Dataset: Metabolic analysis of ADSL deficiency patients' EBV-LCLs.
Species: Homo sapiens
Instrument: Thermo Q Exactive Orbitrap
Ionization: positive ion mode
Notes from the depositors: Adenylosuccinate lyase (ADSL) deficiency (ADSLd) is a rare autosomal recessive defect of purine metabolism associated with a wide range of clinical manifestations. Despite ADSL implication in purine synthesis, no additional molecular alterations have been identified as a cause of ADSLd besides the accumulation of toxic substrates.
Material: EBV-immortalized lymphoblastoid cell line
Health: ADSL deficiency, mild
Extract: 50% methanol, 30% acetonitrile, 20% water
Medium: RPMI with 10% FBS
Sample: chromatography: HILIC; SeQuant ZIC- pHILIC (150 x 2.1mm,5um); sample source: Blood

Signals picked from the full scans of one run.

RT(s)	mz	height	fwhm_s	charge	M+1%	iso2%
626	185.129	9.6e4	14	-	-	-
626	155.081	9.1e4	6	-	-	-
626	283.175	9.1e4	13	-	-	-
626	520.333	9.0e4	16	-	-	-
626	142.123	9.0e4	14	-	-	-
626	89.060	8.6e4	8	-	-	-
627	152.047	1.9e5	14	-	-	-
627	168.946	1.5e5	9	-	-	-
627	141.066	1.2e5	20	-	-	-
627	432.068	1.1e5	15	-	-	-
627	242.077	9.9e4	9	-	-	-
627	182.118	9.8e4	13	-	-	-
627	158.173	9.7e4	11	-	-	-
627	137.984	9.3e4	15	-	-	-
627	157.029	8.1e4	11	-	-	-
628	128.071	8.1e5	16	-	-	-
628	253.180	2.6e5	15	-	-	-
628	105.068	1.5e5	14	-	-	-
628	185.092	1.3e5	16	-	-	-
628	234.918	1.2e5	9	-	-	-
628	160.181	1.1e5	14	-	-	-
628	218.102	1.0e5	15	-	-	-
628	216.123	1.0e5	9	-	-	-
628	348.028	9.3e4	6	-	-	-
628	225.123	8.9e4	10	-	-	-
628	218.110	8.8e4	16	-	-	-
628	226.068	8.5e4	8	-	-	-
628	168.044	8.2e4	6	-	-	-
628	280.165	8.2e4	11	-	-	-
628	207.019	8.1e4	9	-	-	-
628	112.076	7.9e4	6	-	-	-
630	127.087	2.9e5	19	-	-	-
630	176.103	1.6e5	11	-	-	-
630	342.202	1.2e5	13	-	-	-
630	430.071	1.2e5	10	-	-	-
630	236.149	1.1e5	25	-	-	-
630	82.065	1.0e5	11	-	-	-
630	187.999	8.8e4	8	-	-	-
630	158.096	8.5e4	13	-	-	-
630	177.055	8.0e4	13	-	-	-
631	405.199	2.3e5	15	-	-	-
631	104.081	1.5e5	14	-	-	-
631	295.166	1.3e5	10	-	-	-
631	688.112	1.2e5	5	-	-	-
631	320.243	1.2e5	21	-	-	-
631	184.097	1.0e5	15	-	-	-
631	109.076	1.0e5	11	-	-	-
631	115.075	1.0e5	20	-	-	-
631	199.108	9.9e4	21	-	-	-
631	170.129	9.8e4	10	-	-	-
631	512.415	9.5e4	11	-	-	-
631	105.954	9.1e4	20	-	-	-
631	150.128	8.8e4	9	-	-	-
631	540.446	8.6e4	9	-	-	-
631	178.107	8.1e4	11	-	-	-
632	637.134	2.7e5	13	-	-	-
632	146.165	2.2e5	49	-	-	-
632	297.148	1.8e5	18	-	-	-
632	392.034	1.7e5	8	-	-	-
632	95.024	1.2e5	16	-	-	-
632	271.166	1.2e5	11	-	-	-
632	123.092	1.1e5	43	-	-	-
632	104.060	9.9e4	19	-	-	-
632	232.040	9.0e4	14	-	-	-
632	333.569	8.8e4	11	-	-	-
632	140.071	8.4e4	11	-	-	-
632	306.181	8.3e4	11	-	-	-
633	370.052	5.0e5	10	-	-	-
633	426.047	4.9e5	14	-	-	-
633	374.037	3.4e5	9	-	-	-
633	193.095	2.3e5	11	-	-	-
633	142.086	2.0e5	34	-	-	-
633	147.984	1.7e5	49	-	-	-
633	252.049	1.5e5	9	-	-	-
633	170.117	1.3e5	19	-	-	-
633	231.134	1.3e5	24	-	-	-
633	248.170	1.3e5	23	-	-	-
633	350.326	1.2e5	47	-	-	-
633	229.118	1.2e5	16	-	-	-
633	206.140	1.2e5	19	-	-	-
633	235.154	1.1e5	16	-	-	-
633	203.103	1.1e5	43	-	-	-
633	180.102	1.1e5	15	-	-	-
633	174.087	1.1e5	21	-	-	-
633	298.097	9.6e4	11	-	-	-
633	153.066	9.4e4	9	-	-	-
633	286.201	9.0e4	6	-	-	-
633	167.107	8.9e4	20	-	-	-
633	172.133	8.9e4	8	-	-	-
633	254.139	8.5e4	16	-	-	-
633	191.128	8.4e4	16	-	-	-
633	268.154	8.4e4	19	-	-	-
635	220.082	4.8e5	9	-	-	-
635	261.121	3.2e5	14	-	-	-
635	193.134	1.9e5	21	-	-	-
635	251.054	1.5e5	9	-	-	-
635	205.118	1.5e5	36	-	-	-
635	212.076	1.4e5	10	-	-	-
635	244.118	1.3e5	26	-	-	-
635	152.071	1.3e5	14	-	-	-
635	369.005	1.3e5	14	-	-	-
635	74.060	1.2e5	28	-	-	-
635	166.086	1.2e5	10	-	-	-
635	365.105	1.2e5	5	-	-	-
635	681.119	1.2e5	8	-	-	-
635	237.911	1.1e5	10	-	-	-
635	214.006	1.1e5	9	-	-	-
635	335.158	1.0e5	6	-	-	-
635	134.081	1.0e5	8	-	-	-
635	273.167	1.0e5	8	-	-	-
636	329.174	5.7e5	9	-	-	-
636	111.067	2.3e5	20	-	-	-
636	295.096	2.0e5	8	-	-	-
636	304.300	1.6e5	10	-	-	-
636	212.012	1.6e5	30	-	-	-
636	496.420	1.4e5	24	-	-	-
636	154.044	1.2e5	8	-	-	-
636	144.102	1.2e5	14	-	-	-
636	290.080	1.2e5	9	-	-	-
636	278.124	1.1e5	11	-	-	-
637	541.162	8.2e5	10	1	19	-
637	423.183	5.8e5	19	-	-	-
637	270.148	4.9e5	9	-	-	-
637	233.915	4.8e5	39	-	-	-
637	108.081	2.9e5	20	-	-	-
637	333.169	2.9e5	9	-	-	-
637	659.138	2.8e5	11	-	-	-
637	138.055	2.3e5	45	-	-	-
637	308.120	1.9e5	6	-	-	-
637	311.099	1.3e5	19	-	-	-
637	233.113	1.2e5	12	-	-	-
637	307.943	1.2e5	7	-	-	-
638	152.049	7.5e5	6	-	-	-
638	346.047	7.0e5	11	-	-	-
638	212.106	5.9e5	15	-	-	-
638	97.040	4.6e5	21	-	-	-
638	235.913	4.5e5	33	-	-	-
638	104.074	4.3e5	19	-	-	-
638	117.066	4.2e5	9	-	-	-
638	190.127	3.6e5	19	-	-	-
638	98.984	3.4e5	13	-	-	-
638	103.955	3.2e5	21	-	-	-
638	100.112	3.2e5	20	-	-	-
638	245.059	2.3e5	12	-	-	-
638	432.280	2.2e5	36	-	-	-
638	100.022	2.1e5	5	-	-	-
638	306.075	2.1e5	12	-	-	-
638	212.009	2.0e5	15	-	-	-
638	130.123	1.7e5	15	-	-	-
638	200.128	1.0e5	18	-	-	-
638	304.161	9.8e4	8	-	-	-
638	291.064	9.1e4	11	-	-	-
640	615.174	5.4e5	10	-	-	-
640	212.062	5.1e5	10	-	-	-
640	148.108	4.5e5	15	-	-	-
640	212.109	2.5e5	21	-	-	-
640	77.022	2.3e5	10	-	-	-
640	212.178	2.0e5	15	-	-	-
640	170.081	1.9e5	10	-	-	-
640	175.108	1.8e5	17	-	-	-
641	352.055	8.4e5	23	-	-	-
641	637.157	5.1e5	10	1	34	-
641	233.059	5.0e5	14	-	-	-
641	148.045	4.8e5	10	-	-	-
641	162.022	2.9e5	9	-	-	-
641	176.092	2.7e5	39	-	-	-
641	198.124	2.3e5	14	-	-	-
641	526.431	1.2e5	25	-	-	-
642	252.108	5.8e5	10	-	-	-
642	400.244	3.7e5	25	-	-	-
642	386.192	2.0e5	9	-	-	-
642	85.028	1.9e5	11	-	-	-
642	354.285	9.9e4	34	-	-	-
642	499.109	9.6e4	12	-	-	-
642	308.241	9.5e4	11	-	-	-
642	246.133	9.3e4	33	-	-	-
643	131.034	7.9e5	10	-	-	-
643	213.094	7.0e5	22	-	-	-
643	189.087	6.1e5	12	-	-	-
643	172.060	4.7e5	12	-	-	-
643	196.080	3.6e5	23	-	-	-
643	428.037	3.2e5	12	-	-	-
643	235.634	3.1e5	12	-	-	-
643	215.023	9.0e4	30	-	-	-
643	91.980	8.0e4	14	-	-	-
645	195.088	7.5e5	31	-	-	-
646	148.050	8.7e5	10	-	-	-
646	130.054	5.0e5	10	-	-	-
646	686.098	5.0e5	10	-	-	-
646	317.096	3.1e5	9	-	-	-
646	252.997	3.0e5	6	-	-	-
646	227.034	2.7e5	15	-	-	-
646	212.181	2.2e5	16	-	-	-
646	536.165	1.8e5	31	-	-	-
646	73.790	1.0e5	11	-	-	-
646	211.108	8.9e4	7	-	-	-
646	73.789	8.7e4	14	-	-	-
647	190.071	6.0e5	11	-	-	-
647	170.042	6.0e5	12	-	-	-
647	148.074	4.7e5	12	-	-	-
647	542.068	4.0e5	12	1	41	-
647	452.394	1.9e5	28	-	-	-
647	101.035	1.7e5	12	-	-	-
647	365.105	1.6e5	11	-	-	-
647	149.117	1.5e5	23	-	-	-
647	268.061	1.5e5	16	-	-	-
647	261.145	1.4e5	8	-	-	-
647	203.114	1.2e5	10	-	-	-
648	339.077	4.6e5	10	-	-	-
648	112.051	2.7e5	14	-	-	-
648	258.110	2.4e5	9	-	-	-
648	119.058	1.7e5	11	-	-	-
648	180.159	1.5e5	40	-	-	-
650	88.076	9.0e5	10	-	-	-
650	473.120	8.1e5	10	-	-	-
650	212.106	6.8e5	9	-	-	-
650	361.059	6.7e5	8	-	-	-
650	194.118	4.0e5	45	-	-	-
650	175.071	3.9e5	10	-	-	-
650	244.166	3.8e5	11	-	-	-
650	185.056	3.1e5	10	-	-	-
650	188.092	2.6e5	23	-	-	-
650	238.045	2.5e5	9	-	-	-
650	212.053	2.3e5	6	-	-	-
650	136.590	2.2e5	8	-	-	-
650	145.134	2.1e5	20	-	-	-
650	344.066	2.1e5	6	-	-	-
650	383.217	1.7e5	16	-	-	-
650	198.112	1.5e5	14	-	-	-
650	226.038	1.5e5	11	-	-	-
650	156.102	1.4e5	13	-	-	-
650	142.123	1.4e5	8	-	-	-
650	222.170	1.4e5	23	-	-	-
650	206.102	1.3e5	16	-	-	-
650	320.243	1.3e5	13	-	-	-
650	166.086	1.2e5	11	-	-	-
650	225.123	1.2e5	19	-	-	-
651	216.063	8.7e5	10	-	-	-
651	227.114	5.5e5	9	-	-	-
651	99.055	4.4e5	20	-	-	-
651	272.172	3.9e5	14	-	-	-
651	333.169	3.0e5	16	-	-	-
651	148.112	1.5e5	9	-	-	-
651	430.071	1.2e5	13	-	-	-
651	226.107	1.1e5	11	-	-	-
651	399.144	1.0e5	10	-	-	-
651	537.166	9.5e4	11	-	-	-
652	214.006	3.0e5	13	-	-	-
652	193.095	2.5e5	10	-	-	-
652	383.041	2.4e5	6	-	-	-
652	200.165	2.0e5	20	-	-	-
652	426.048	1.5e5	15	-	-	-
652	139.050	1.2e5	6	-	-	-
652	228.098	1.2e5	9	-	-	-
652	231.133	1.1e5	10	-	-	-
652	232.118	9.9e4	6	-	-	-
652	306.181	9.1e4	15	-	-	-
653	138.066	2.2e5	14	-	-	-
653	125.107	2.1e5	25	-	-	-
653	339.621	1.9e5	6	-	-	-
653	167.082	1.7e5	40	-	-	-
653	103.087	1.6e5	35	-	-	-
653	189.099	1.3e5	9	-	-	-
653	151.032	1.3e5	15	-	-	-
653	87.092	1.2e5	15	-	-	-
653	100.039	1.1e5	14	-	-	-
653	109.076	9.9e4	19	-	-	-
653	92.071	9.0e4	10	-	-	-
653	348.029	8.7e4	11	-	-	-
653	163.054	7.9e4	9	-	-	-
655	275.104	5.4e5	18	-	-	-
655	229.119	1.3e5	9	-	-	-
655	161.092	1.0e5	10	-	-	-
655	249.108	9.1e4	8	-	-	-
656	128.954	7.0e5	11	-	-	-
656	195.032	2.9e5	10	-	-	-
656	204.087	2.1e5	16	-	-	-
656	170.129	1.4e5	15	-	-	-
656	110.060	9.5e4	16	-	-	-
656	335.157	9.3e4	5	-	-	-
656	172.110	8.2e4	30	-	-	-
657	261.121	4.3e5	15	-	-	-
657	405.199	2.6e5	10	-	-	-
657	256.165	2.4e5	36	-	-	-
657	257.149	2.4e5	36	-	-	-
657	124.059	2.3e5	16	-	-	-
657	111.067	2.2e5	16	-	-	-
657	158.081	2.2e5	15	-	-	-
657	172.097	1.8e5	42	-	-	-
657	253.180	1.6e5	16	-	-	-
657	208.108	1.5e5	15	-	-	-
657	228.123	1.5e5	24	-	-	-
657	160.181	1.5e5	10	-	-	-
657	239.983	1.4e5	5	-	-	-
657	236.149	1.3e5	15	-	-	-
657	271.166	1.2e5	15	-	-	-
657	215.125	1.1e5	11	-	-	-
657	243.134	1.1e5	15	-	-	-
657	251.175	1.1e5	13	-	-	-
657	167.107	1.1e5	11	-	-	-
657	185.092	1.0e5	15	-	-	-
657	254.139	1.0e5	10	-	-	-
657	218.102	1.0e5	15	-	-	-
657	212.058	1.0e5	6	-	-	-
657	205.108	9.5e4	15	-	-	-
657	270.181	9.4e4	8	-	-	-
657	177.055	9.3e4	6	-	-	-
657	610.183	8.7e4	9	-	-	-
657	219.134	8.0e4	13	-	-	-
658	199.990	2.8e5	13	-	-	-
658	130.159	2.0e5	19	-	-	-
658	288.225	1.7e5	16	-	-	-
658	156.138	1.4e5	16	-	-	-
658	139.050	1.4e5	10	-	-	-
658	216.123	1.2e5	11	-	-	-
658	174.113	1.2e5	35	-	-	-
658	168.123	1.2e5	18	-	-	-
658	190.050	1.2e5	10	-	-	-
658	183.102	1.1e5	6	-	-	-
658	170.118	1.1e5	15	-	-	-
658	200.128	9.5e4	5	-	-	-
658	232.040	9.4e4	10	-	-	-
658	461.139	9.0e4	6	-	-	-
658	208.119	9.0e4	10	-	-	-
660	98.984	4.2e5	14	-	-	-
660	333.028	3.6e5	6	-	-	-
660	146.165	3.4e5	15	-	-	-
660	198.085	2.7e5	8	-	-	-
660	127.050	2.4e5	16	-	-	-
660	313.176	2.3e5	19	-	-	-
660	202.107	2.3e5	18	-	-	-
660	146.081	2.2e5	21	-	-	-
660	141.066	2.0e5	14	-	-	-
660	656.252	1.7e5	10	-	-	-
660	219.097	1.4e5	9	-	-	-
660	256.175	1.3e5	18	-	-	-
660	273.167	1.2e5	8	-	-	-
660	637.134	1.1e5	14	-	-	-
660	227.139	1.0e5	9	-	-	-
660	144.102	9.5e4	14	-	-	-
661	159.076	7.5e5	11	-	-	-
661	170.058	7.1e5	5	-	-	-
661	423.183	6.5e5	5	-	-	-
661	97.991	6.1e5	66	-	-	-
661	344.228	5.4e5	10	-	-	-
661	388.254	5.3e5	20	-	-	-
661	164.067	5.0e5	18	-	-	-
661	215.094	4.9e5	4	-	-	-
661	187.107	4.8e5	5	-	-	-
661	160.097	4.8e5	25	-	-	-
661	123.040	4.6e5	21	-	-	-
661	157.097	4.6e5	23	-	-	-
661	152.047	4.2e5	10	-	-	-
661	143.118	4.0e5	16	-	-	-
661	239.148	3.4e5	18	-	-	-
661	126.136	3.3e5	8	-	-	-
661	382.201	3.2e5	6	-	-	-
661	145.097	3.1e5	26	-	-	-
661	112.087	3.1e5	18	-	-	-
661	157.061	2.9e5	9	-	-	-
661	476.307	2.9e5	8	-	-	-
661	158.154	2.5e5	48	-	-	-
661	394.353	2.4e5	23	-	-	-
661	202.180	2.3e5	21	-	-	-
661	111.044	2.3e5	6	-	-	-
661	106.086	2.3e5	15	-	-	-
661	468.389	1.6e5	24	-	-	-
661	113.071	1.6e5	14	-	-	-
661	114.055	1.6e5	16	-	-	-
661	401.195	1.6e5	35	-	-	-
661	74.024	1.4e5	6	-	-	-
661	213.123	1.4e5	14	-	-	-
661	168.066	1.2e5	11	-	-	-
662	162.076	5.2e5	11	-	-	-
662	399.075	3.0e5	13	-	-	-
662	173.092	1.9e5	6	-	-	-
663	473.138	6.6e5	6	-	-	-
663	383.057	2.6e5	9	-	-	-
663	178.024	2.3e5	15	-	-	-
663	513.139	1.3e5	13	-	-	-
665	263.050	8.0e5	16	-	-	-
665	361.075	6.8e5	9	-	-	-
665	184.033	5.2e5	16	-	-	-
665	86.096	3.5e5	10	-	-	-
665	339.093	3.5e5	6	-	-	-
665	340.028	3.2e5	13	-	-	-
665	638.194	3.2e5	9	-	-	-
665	361.089	2.8e5	14	-	-	-
665	144.066	2.7e5	11	-	-	-
665	183.468	2.6e5	5	-	-	-
665	184.681	1.6e5	13	-	-	-
666	140.011	5.0e5	19	-	-	-
666	377.150	4.8e5	13	-	-	-
666	86.095	3.4e5	8	-	-	-
667	242.126	3.3e5	11	-	-	-
667	386.089	2.8e5	9	-	-	-
667	80.972	2.2e5	6	-	-	-
667	560.216	1.7e5	8	-	-	-
667	491.157	1.5e5	18	-	-	-
668	166.026	6.6e5	14	-	-	-
